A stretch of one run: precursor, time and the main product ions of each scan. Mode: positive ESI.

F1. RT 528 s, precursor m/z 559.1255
strong (>30%): 301.2111
medium (5-30%): 302.2142 559.1292
weak (<5%): 129.9836 174.9892 186.9315 204.1060 237.1265 253.1919 285.1051 303.2128 480.2622 556.8529 557.3136

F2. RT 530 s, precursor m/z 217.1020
strong (>30%): 217.1040
medium (5-30%): 171.0002 175.1179 215.1242

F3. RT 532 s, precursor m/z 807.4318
strong (>30%): 807.4370
medium (5-30%): 166.1020 203.1314 226.9549 286.1546 301.0489 366.2377 368.2335 463.9098 524.8221 789.4302 803.4412 804.4636 805.4967

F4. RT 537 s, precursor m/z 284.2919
strong (>30%): 284.2950
weak (<5%): 102.0890 152.0509 153.1226 160.9494 167.1398 183.0877 217.0079 265.2590 282.2422

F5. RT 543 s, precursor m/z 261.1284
strong (>30%): 261.1302
medium (5-30%): 98.9923 154.9673 201.1171 259.0857 259.2830
weak (<5%): 220.0139 259.1157

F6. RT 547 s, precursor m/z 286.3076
strong (>30%): 286.3095
medium (5-30%): 134.1174 165.1291 172.0948 233.0986 248.2447 284.2934 284.3323

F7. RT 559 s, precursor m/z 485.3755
strong (>30%): 485.3799
medium (5-30%): 129.9888 158.9655 173.0752 192.1830 221.1450 291.2356 318.1977 318.2474 319.1461 441.2934 482.2618 482.5236 483.5300

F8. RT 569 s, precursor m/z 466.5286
strong (>30%): 466.5340
medium (5-30%): 463.2822 463.7783
weak (<5%): 189.0789 203.0415 238.0929 265.9658 328.9327 331.7247 402.2449 447.0609 464.2888 464.3513 464.9382

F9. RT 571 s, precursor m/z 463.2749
strong (>30%): 463.2757
medium (5-30%): 186.0866 187.1086 242.2840 315.1745 416.2046 427.2747 461.3137 461.3672

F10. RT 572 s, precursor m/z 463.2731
strong (>30%): 179.0482 242.2875 256.9043 303.1085 393.2225 414.9964 416.8185 421.3565 422.2638 453.2892 460.1571 460.3108 461.1623 461.2633

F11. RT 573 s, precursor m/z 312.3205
strong (>30%): 312.3249
weak (<5%): 145.9796 158.9599 163.0452 179.1019 228.8602 259.8604 309.1393 310.1348 310.1971 310.2318 310.3127

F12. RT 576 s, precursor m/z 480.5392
strong (>30%): 95.0853 129.9896 242.2927 254.2805 254.3169 287.3134 337.1444 345.9246 395.2043 461.2971 465.4650 477.3242 477.4749 478.5423

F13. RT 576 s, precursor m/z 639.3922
strong (>30%): 158.9624 165.0085 228.9550 232.1214 304.2728 333.9463 375.1982 392.2193 417.2406 430.9235 466.5437 569.3038 573.1773 623.3995

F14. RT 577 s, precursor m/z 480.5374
strong (>30%): 166.0838 184.8878 191.1441 226.9540 242.2901 243.8065 254.2800 256.2944 282.3163 287.1514 295.0790 333.2993 373.8348 438.0611

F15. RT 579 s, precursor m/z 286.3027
strong (>30%): 137.0945 139.1126 140.1048 150.0329 239.1471 284.1817 284.2455 284.2917

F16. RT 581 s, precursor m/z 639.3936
strong (>30%): 158.9639 224.9477 226.9548 230.0560 230.9624 261.1089 277.8415 283.2575 368.9887 469.9376 605.9931 617.9352 636.3578 637.3950

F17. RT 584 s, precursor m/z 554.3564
strong (>30%): 226.9484 543.3837 551.3524 552.3571 552.6318
medium (5-30%): 210.1195 292.7292 351.1522 408.4113 417.2413 503.6993 551.6251 551.8435 552.3187

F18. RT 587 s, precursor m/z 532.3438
strong (>30%): 166.0868 181.0554 208.8840 226.9492 314.2429 385.2641 396.2185 437.1006 457.3448 521.3619 522.3641 529.3046 529.8131 530.3811

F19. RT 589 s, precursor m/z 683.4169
strong (>30%): 175.1496 226.9608 243.1800 265.2519 300.2847 305.1873 362.9247 375.3149 414.2758 481.1896 613.3387 614.3442 674.0151 680.3844

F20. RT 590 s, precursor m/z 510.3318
strong (>30%): 117.0931 166.0920 210.1180 232.1371 418.2422 458.3073 499.3446 499.8510 507.3238 507.8120 507.8771 508.3269 508.3645 508.5423

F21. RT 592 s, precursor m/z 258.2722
strong (>30%): 91.8994 161.1288 163.1457 165.1674 184.1207 189.0430 197.1388 208.1398 215.1445 228.0561 229.2146 256.2579 256.2887 256.3142

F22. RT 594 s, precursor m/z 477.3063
strong (>30%): 135.0058 153.0536 157.1151 218.9238 226.9485 243.2915 256.2950 257.2931 366.1964 371.2239 401.8827 410.4810 472.8750 474.3105

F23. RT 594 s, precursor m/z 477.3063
strong (>30%): 153.0562 185.1157 202.9903 233.0962 242.2840 268.9286 309.1000 326.8004 388.2893 441.2752 459.2800 464.4150 474.1961 475.3321

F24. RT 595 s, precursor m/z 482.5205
strong (>30%): 480.5487
weak (<5%): 201.0021 242.2782 254.2807 266.2757 298.1677 358.2656 412.2249 437.2365 441.3273 451.3687 464.1149 464.2307 480.3328

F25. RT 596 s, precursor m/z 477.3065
strong (>30%): 477.3133
medium (5-30%): 155.0592 177.1090 238.9103 242.2870 256.2887 270.9850 272.9441 289.1924 314.0524 409.3249 474.3648 475.1323 475.2798

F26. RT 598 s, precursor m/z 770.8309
strong (>30%): 158.9618 226.9507 430.9102 566.8817
medium (5-30%): 98.0380 168.1343 224.9325 385.2286 447.9123 469.9154 496.9560 498.9027 636.5075 645.3386

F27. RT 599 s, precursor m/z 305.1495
strong (>30%): 189.1608 244.1709 302.1184 303.1082 303.1847
medium (5-30%): 260.8870 303.1363

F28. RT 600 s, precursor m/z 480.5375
strong (>30%): 477.3178 478.3182
medium (5-30%): 153.0547 158.9713 171.0635 219.0918 242.2848 342.8935 439.2666 444.3108 469.2559 477.3874 477.5059 478.0298

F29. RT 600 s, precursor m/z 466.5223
strong (>30%): 119.0477 226.9546 242.2856 265.9574 287.1454 332.8170 427.2840 428.3541 463.2893 463.3561 463.7818 464.1617 464.3047 464.7825

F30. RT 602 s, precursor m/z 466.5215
strong (>30%): 111.1121 158.9637 200.0917 239.1470 242.2813 248.0762 343.1918 373.2125 428.2221 463.2861 463.7618 463.7759 463.7875 464.3082

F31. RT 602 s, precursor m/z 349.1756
strong (>30%): 227.1973 307.2518 347.1689

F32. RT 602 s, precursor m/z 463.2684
strong (>30%): 195.0655 226.9515 243.9406 340.3922 343.1808 351.7154 362.9204 373.2125 386.2331 389.2148 397.3642 455.3339 461.3064 461.3818

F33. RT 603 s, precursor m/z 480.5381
strong (>30%): 477.3162 478.3210
medium (5-30%): 125.0621 153.0561 188.0921 220.9779 226.9580 227.1854 243.1178 309.2118 387.1958 419.7286 462.3329 477.0622

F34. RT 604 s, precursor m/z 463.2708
strong (>30%): 149.1376 188.1030 193.1305 201.0612 242.3024 330.2445 388.0891 393.2071 399.2741 419.3129 428.2223 460.0808 461.2800 461.3707

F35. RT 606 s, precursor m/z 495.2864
strong (>30%): 226.9501 492.5463 493.5534
medium (5-30%): 177.1167 270.3103 288.9282 360.1733 362.9258 410.2710 430.9067 455.1391 455.3633 456.2980 493.3911

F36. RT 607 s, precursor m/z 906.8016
strong (>30%): 226.9516 770.8663
medium (5-30%): 227.9654 360.8760 413.2672 419.2799 430.9141 498.9027 566.8881 634.8777 651.8656 702.8606 716.6048 903.5650

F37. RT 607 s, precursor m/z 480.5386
strong (>30%): 413.2630
medium (5-30%): 129.9829 215.1246 256.2891 277.9106 301.1434 325.0611 329.0196 381.3328 414.2678 415.2670 432.2834 441.2915 477.3188

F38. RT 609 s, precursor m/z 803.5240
strong (>30%): 413.2658
medium (5-30%): 226.9521 301.1409 414.2686 415.2699
weak (<5%): 134.9987 189.0115 303.1451 362.9265 372.2516 430.9106 639.0697 799.4917 803.5305

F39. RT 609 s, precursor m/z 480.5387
strong (>30%): 256.2963 413.2662
medium (5-30%): 228.2701 255.2889 270.3166 287.2696 294.9356 393.2249 409.3281 414.2613 424.2612 442.2946 460.2764 477.3405

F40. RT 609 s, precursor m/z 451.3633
strong (>30%): 413.2673
medium (5-30%): 132.0646 152.0506 165.0112 169.0487 210.1048 228.1098 251.0147 381.3091 385.1774 393.2092 414.2626 448.4720 449.2348

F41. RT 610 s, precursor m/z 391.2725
strong (>30%): 103.0557 109.1015 113.0182 149.0223 150.0272 167.0314 279.1566 366.1606 389.1059 389.1842 389.2404
medium (5-30%): 151.0339 158.9609 280.1539

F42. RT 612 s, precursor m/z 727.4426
strong (>30%): 184.8853 226.9503 242.9251 260.8897 336.9278 359.2071 361.0991 380.2182 391.2795 402.2614 414.2790 664.4492 724.5155 725.5228

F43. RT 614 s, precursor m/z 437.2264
strong (>30%): 173.0826 179.0790 239.1436 333.2194 366.9302 390.1608 393.2090 397.2520 399.2812 434.2918 434.3241 435.2087 435.2585 435.4246

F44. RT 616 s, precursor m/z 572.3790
strong (>30%): 569.3126 570.3168
medium (5-30%): 175.1126 202.1231 248.1264 249.1297 265.1590 345.3437 365.0495 372.2629 400.2339 471.1101 485.1991 562.3430

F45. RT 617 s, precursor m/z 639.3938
strong (>30%): 162.9977 220.9358 230.1275 248.1305 283.2591 284.2754 348.1409 362.9308 378.1019 379.9343 571.3439 572.3934 573.4053 634.2036

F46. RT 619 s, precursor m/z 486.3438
strong (>30%): 105.0735 158.9650 207.1014 223.1123 265.9619 321.1441 374.2320 399.1263 441.3032 454.2764 483.2664 483.5344 483.8020 484.5271

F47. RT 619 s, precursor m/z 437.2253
strong (>30%): 85.9571 165.0648 184.8892 304.1097 321.0728 322.3434 370.8745 371.1616 374.2660 399.1700 434.2854 435.2419 435.2918

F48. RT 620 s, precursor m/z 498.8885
strong (>30%): 226.9503
medium (5-30%): 158.9634 182.8939 186.1348 202.0668 265.9668 294.9390 362.9281 430.9141 455.3057 495.5726 497.2320 497.3228 497.3880

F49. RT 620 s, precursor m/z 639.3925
strong (>30%): 158.9672 226.9578 243.1268 255.2255 261.0569 283.2632 284.2659 311.2954 336.9400 477.3015 569.3101 573.3541 637.3834
medium (5-30%): 236.1376

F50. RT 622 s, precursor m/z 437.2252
strong (>30%): 226.9499 320.8638 434.2860 435.1832 435.2888 435.3438
medium (5-30%): 242.9259 252.8724 306.8964 308.8821 371.1592 388.8532 433.2044 435.2297

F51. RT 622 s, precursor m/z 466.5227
strong (>30%): 182.8883 226.9480 227.0349 228.9639 242.2782 265.9613 270.2739 391.9038 401.9291 407.7471 427.2788 463.2809 464.2707 464.3039

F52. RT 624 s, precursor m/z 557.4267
strong (>30%): 145.9610 171.1791 226.7468 226.9489 232.1300 271.8952 283.9498 389.0603 484.2300 487.3349 509.4076 515.4255 554.3514 555.4315

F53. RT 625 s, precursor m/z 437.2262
strong (>30%): 184.8883 185.8928 199.0958 226.9507 228.2686 243.9491 252.8746 253.8755 254.8721 300.9734 301.2082 370.1603 434.2331 434.2892

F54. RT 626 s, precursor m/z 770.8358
strong (>30%): 226.9501
medium (5-30%): 265.9630 294.9420 318.1092 358.8784 362.9254 393.2086 430.9153 498.8980 566.8872 634.8759 702.8746 767.4868 768.5374

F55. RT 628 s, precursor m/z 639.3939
strong (>30%): 171.0594 226.9496 283.2641 284.2651 287.1544 294.9282 361.1586 390.2388 430.9097 498.9347 569.3141 573.8720 637.3620 637.4809

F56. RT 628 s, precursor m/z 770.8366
strong (>30%): 226.9507
medium (5-30%): 133.0862 158.9648 265.9583 285.0575 294.9424 362.9290 430.9128 498.9048 567.8862 634.8771 702.8662 768.5811 770.8402

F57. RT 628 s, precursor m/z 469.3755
strong (>30%): 226.9514 265.9606 427.2911 466.5366 467.5334
medium (5-30%): 129.9906 231.0853 243.2968 267.9721 289.1371 334.8227 403.3586 421.1469 467.2452

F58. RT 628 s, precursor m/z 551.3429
strong (>30%): 151.0361 185.0526 186.0881 226.2558 230.0428 232.9129 287.1476 380.1552 481.2636 503.2867 509.3215 510.3236 511.3152 527.9881

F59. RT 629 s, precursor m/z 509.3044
strong (>30%): 441.2907 507.3281
medium (5-30%): 229.2345 243.1209 262.0987 269.3091 341.0887 371.1529 422.2335 441.2603 442.8794 469.3312 496.2577 506.2772

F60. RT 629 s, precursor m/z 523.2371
strong (>30%): 265.9561 270.3148 271.2917 319.9533 441.3062 455.8246 456.1475 464.5326 487.2711 488.3370 489.2702 521.1803 521.2421 521.3051

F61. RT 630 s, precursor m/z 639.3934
strong (>30%): 158.9655 223.1385 226.9492 254.1480 283.2618 311.2991 363.9317 371.9242 375.1895 437.9267 449.1958 512.3757 569.3073 605.9161

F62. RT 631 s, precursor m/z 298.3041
strong (>30%): 184.8861 186.8918 208.0694 213.2041 219.9923 250.1031 252.8737 253.1522 256.2616 283.1782 296.1655 296.2888

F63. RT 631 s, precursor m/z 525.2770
strong (>30%): 522.5937 523.6017
medium (5-30%): 134.0862 153.0599 177.1103 184.8890 270.3217 271.2811 276.1568 436.3696 490.3093 506.4147 522.9049 523.5518

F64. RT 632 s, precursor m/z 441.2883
strong (>30%): 129.9888 183.2211 275.1079 304.9829 315.1545 375.2537 406.7209 438.2399 438.4626 438.4949 438.7835 439.2382 439.2691
medium (5-30%): 406.0189

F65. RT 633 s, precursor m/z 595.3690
strong (>30%): 595.3774
medium (5-30%): 153.1164 158.9664 223.0991 226.9487 270.8812 325.0552 370.2589 464.8871 509.2696 525.2859 526.2941 592.3706 593.3946

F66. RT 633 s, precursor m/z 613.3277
strong (>30%): 134.9724 206.0448 226.9486 254.1852 271.0810 272.0943 411.0666 589.3071 610.8222 610.9211 611.0681 611.3802 611.4206 611.4814

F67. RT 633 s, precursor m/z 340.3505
strong (>30%): 135.0027 150.1371 172.1146 184.8871 225.8830 243.2155 271.1257 318.8397 322.3170 338.2563 338.3310

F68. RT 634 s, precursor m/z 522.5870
strong (>30%): 136.9099 184.8911 252.8803 270.3056 320.8657 330.8466 361.8766 389.8841 456.8364 503.3078 504.5675 519.3848 520.3284 520.5737

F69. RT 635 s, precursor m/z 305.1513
strong (>30%): 305.1551
medium (5-30%): 154.0910 158.9654 233.0280 303.0996
weak (<5%): 91.0538 211.2044 212.2381 303.1392

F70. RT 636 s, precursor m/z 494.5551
strong (>30%): 158.9666 226.9503 270.3174 362.9270 447.8434 491.3186 492.2941 492.5455
medium (5-30%): 178.0098 314.1287 333.1135 364.9235 400.3509 420.9836

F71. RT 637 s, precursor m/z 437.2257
strong (>30%): 118.0678 184.8856 225.8877 226.9537 265.9531 315.1613 317.1230 320.8583 351.1956 381.1567 417.1870 434.2602 435.3062 435.4570

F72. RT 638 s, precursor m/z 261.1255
strong (>30%): 261.1295
medium (5-30%): 259.1128
weak (<5%): 190.9679 215.0569 215.1036 244.1513 258.2763 259.0770

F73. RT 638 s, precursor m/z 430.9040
strong (>30%): 226.9492
medium (5-30%): 90.9743 155.0636 158.9642 228.9638 298.9815 365.1024 397.2357 428.2786 428.3074 428.7235 429.1768 429.2779 429.3235

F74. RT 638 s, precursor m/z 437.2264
strong (>30%): 139.0702 184.8884 215.0949 231.0975 234.0807 252.8785 253.8725 284.8292 294.7438 320.8626 348.1558 368.1506 371.1666 435.2415

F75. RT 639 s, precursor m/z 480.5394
strong (>30%): 441.2963
medium (5-30%): 442.2983 443.2997
weak (<5%): 188.1051 210.1103 221.1370 228.2638 242.2939 243.9399 254.2879 347.8811 411.1332 417.2483 445.9508

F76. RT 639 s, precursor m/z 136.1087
strong (>30%): 136.1120
medium (5-30%): 104.9123 106.0628 106.8863 108.0808 120.0783 121.0894 122.0885
weak (<5%): 107.0721

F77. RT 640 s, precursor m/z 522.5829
strong (>30%): 108.0815 136.9942 184.8899 199.1016 270.2798 282.3161 381.1998 388.8456 441.2869 503.3005 519.5663 520.3393 520.4334 520.5759

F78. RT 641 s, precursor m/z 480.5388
strong (>30%): 441.2971
medium (5-30%): 184.0448 226.9504 242.2845 297.9572 331.1809 333.2083 345.2031 397.1527 440.2961 440.9853 442.3000 443.3010 478.5376

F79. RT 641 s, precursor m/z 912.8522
strong (>30%): 494.5645 495.5655
medium (5-30%): 226.9455 441.2898 442.3016 496.5687
weak (<5%): 294.9353 348.6983 362.9221 400.9967 438.0609 491.2895 492.5545 783.8667

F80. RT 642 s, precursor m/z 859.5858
strong (>30%): 441.2976 442.2998
medium (5-30%): 226.9493 438.5052 443.3019
weak (<5%): 159.9636 257.9410 274.1678 299.1264 315.1559 439.5029 440.5165 480.8915 660.7933

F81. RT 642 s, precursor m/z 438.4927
strong (>30%): 156.0764 173.0356 242.2919 253.8792 283.1094 315.1574 353.1082 360.9287 384.7127 389.3595 400.2442 403.8111 429.4330 436.9550

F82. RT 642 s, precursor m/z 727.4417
strong (>30%): 117.0842 178.0447 226.9523 230.1218 252.8793 305.1760 362.9336 425.1346 515.1465 524.8305 570.8739 658.9155 725.2061 725.4402

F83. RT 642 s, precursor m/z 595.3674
strong (>30%): 158.9660 173.0734 194.1131 197.2111 226.9518 362.9264 525.2845 579.4400 592.3887 593.4022
medium (5-30%): 222.1089 242.9839 376.9000 509.3862

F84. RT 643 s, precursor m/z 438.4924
strong (>30%): 135.0011 216.1180 248.1292 254.8768 269.1143 315.1567 321.8681 330.9172 371.1685 381.3678 401.2764 406.8041 408.7892 436.2278

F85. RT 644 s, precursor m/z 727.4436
strong (>30%): 180.1513 216.9145 226.9492 240.9069 294.9427 305.1758 313.1923 414.7937 441.3063 522.8400 522.9538 657.3721 660.7894 724.5437

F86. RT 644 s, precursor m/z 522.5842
strong (>30%): 108.0769 163.0743 165.1315 186.1267 243.0834 252.8678 296.1571 366.2563 441.2076 441.2947 444.3145 506.8122 519.8329 520.3932

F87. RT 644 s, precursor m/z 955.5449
strong (>30%): 158.9687 226.9516 265.9658 278.1296 363.9180 430.9086 438.4866 441.3058 495.5728 662.5478 683.7925 702.8748 801.4595 877.8167

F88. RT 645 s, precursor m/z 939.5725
strong (>30%): 226.9514 265.9606 416.1716 430.9187 472.2414 522.6006 523.5912 528.3041 661.4131 662.3933 751.4432 807.4952 935.6567 937.5743

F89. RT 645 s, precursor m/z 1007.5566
strong (>30%): 939.5961 940.5975
medium (5-30%): 148.0001 189.0539 226.9516 235.1482 325.0542 362.9289 416.2299 430.9077 473.9228 566.8964 941.6047 942.5987

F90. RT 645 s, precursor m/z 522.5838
strong (>30%): 184.8880 190.1232 226.9486 227.2044 256.0625 298.3497 330.8632 388.8448 480.4243 480.7397 503.3378 518.8259 520.3965 520.8267

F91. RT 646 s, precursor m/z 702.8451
strong (>30%): 158.9620 226.9509 294.9367 362.9243 430.9142
medium (5-30%): 227.9600 286.3112 420.3225 431.9133 498.9000 566.8927 634.8724 699.3920 699.4625

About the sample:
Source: Cyanobacteria
Mass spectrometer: maXis
Preparation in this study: Cyanobacterial extracts fractionated in 96-well plates, analyzed by LC-ESI-qToF MS/MS on a maXis instrument.
This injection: method: LC-ESI-qToF MS/MS, maXis
Data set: Cyanobacteria
